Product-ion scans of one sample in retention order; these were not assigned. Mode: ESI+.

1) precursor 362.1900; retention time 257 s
8–33 %: [245.066,359.686,360.181]
> 33 %: [362.189]

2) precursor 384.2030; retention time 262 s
8–33 %: [133.089,177.115,189.044,233.071,277.093,381.689]
> 33 %: [384.203]

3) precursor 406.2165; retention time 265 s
≤ 8 %: [133.088,403.701]
8–33 %: [404.210]
> 33 %: [406.217]

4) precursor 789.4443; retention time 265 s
> 33 %: [789.445]

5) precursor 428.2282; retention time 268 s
≤ 8 %: [133.084,144.075,177.110,233.067,425.716,426.215]
> 33 %: [428.229]

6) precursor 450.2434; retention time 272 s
≤ 8 %: [133.085,144.077,145.019,166.089,174.068,177.109,277.095,448.236]
8–33 %: [447.234]
> 33 %: [450.242]

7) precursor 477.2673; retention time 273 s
≤ 8 %: [436.226]
8–33 %: [435.221]
> 33 %: [477.267]

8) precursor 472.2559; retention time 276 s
≤ 8 %: [131.070,144.079,166.085,177.113,189.044,233.065,265.167,469.245,470.247]
8–33 %: [133.087,469.751]
> 33 %: [472.255]

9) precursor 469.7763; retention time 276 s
8–33 %: [174.071,178.113,251.082,277.089,447.737]
> 33 %: [133.087,144.074,177.113,233.069,447.229]

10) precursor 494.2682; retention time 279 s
≤ 8 %: [144.078,177.116,189.043,491.257,491.759,492.261]
8–33 %: [133.084]
> 33 %: [494.268]

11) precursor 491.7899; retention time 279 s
> 33 %: [133.087,144.076,177.112,277.098]

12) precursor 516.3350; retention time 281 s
8–33 %: [166.090,514.273]
> 33 %: [133.087,144.076,513.270,513.767]

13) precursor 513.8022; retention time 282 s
8–33 %: [188.101]
> 33 %: [111.042,133.086,144.074,166.090,177.109,233.065]

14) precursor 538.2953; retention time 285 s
≤ 8 %: [133.085,144.074,166.088,177.110,233.073,375.200,513.782,535.283,535.790,536.284]
> 33 %: [538.296]

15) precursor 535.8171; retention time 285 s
> 33 %: [133.087,144.076,166.089,177.110,277.100]

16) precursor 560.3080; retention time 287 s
≤ 8 %: [133.086,134.088,144.072,166.086,177.112,557.299,557.803,558.310]
> 33 %: [560.308]

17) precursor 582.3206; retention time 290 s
≤ 8 %: [133.087,144.075,166.090,177.113,579.316,579.819]
> 33 %: [582.320]

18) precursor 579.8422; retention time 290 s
> 33 %: [133.085,134.090,144.078,188.102]

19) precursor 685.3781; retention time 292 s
≤ 8 %: [481.260,581.330,657.362,682.375,682.871,683.379]
8–33 %: [525.289]
> 33 %: [685.377]

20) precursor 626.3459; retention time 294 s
≤ 8 %: [177.107,623.344,623.846,624.341]
8–33 %: [144.076,166.088]
> 33 %: [626.347]

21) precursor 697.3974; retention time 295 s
≤ 8 %: [133.086,655.354,656.377]
> 33 %: [697.398]

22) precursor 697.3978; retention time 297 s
≤ 8 %: [655.333]
> 33 %: [697.398]

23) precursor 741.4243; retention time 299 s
≤ 8 %: [699.386]
> 33 %: [741.424]

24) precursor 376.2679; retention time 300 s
≤ 8 %: [107.087,167.142]
8–33 %: [149.131,258.177,376.264]
> 33 %: [257.173]

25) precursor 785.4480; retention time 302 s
≤ 8 %: [177.114]
> 33 %: [785.450]

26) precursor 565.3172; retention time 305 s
≤ 8 %: [133.086,134.087,144.074,177.111,243.120,271.148,375.196,437.228,479.248,481.252,482.276,507.274,525.279]
> 33 %: [565.317]

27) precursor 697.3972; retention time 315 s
> 33 %: [697.396]

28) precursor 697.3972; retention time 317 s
> 33 %: [697.396]

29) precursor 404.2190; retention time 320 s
8–33 %: [155.067,177.111,240.112,271.147,287.150,401.716]
> 33 %: [404.217]

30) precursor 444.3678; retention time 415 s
≤ 8 %: [95.084,109.101,123.117,133.100,147.115,163.146,323.257]
8–33 %: [99.045,245.225,263.236,308.264,325.271]
> 33 %: [307.262,444.367]

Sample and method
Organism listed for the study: Homo sapiens
MS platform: maXis
This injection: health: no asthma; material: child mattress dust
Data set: Mattress Dust
Keywords: asthma
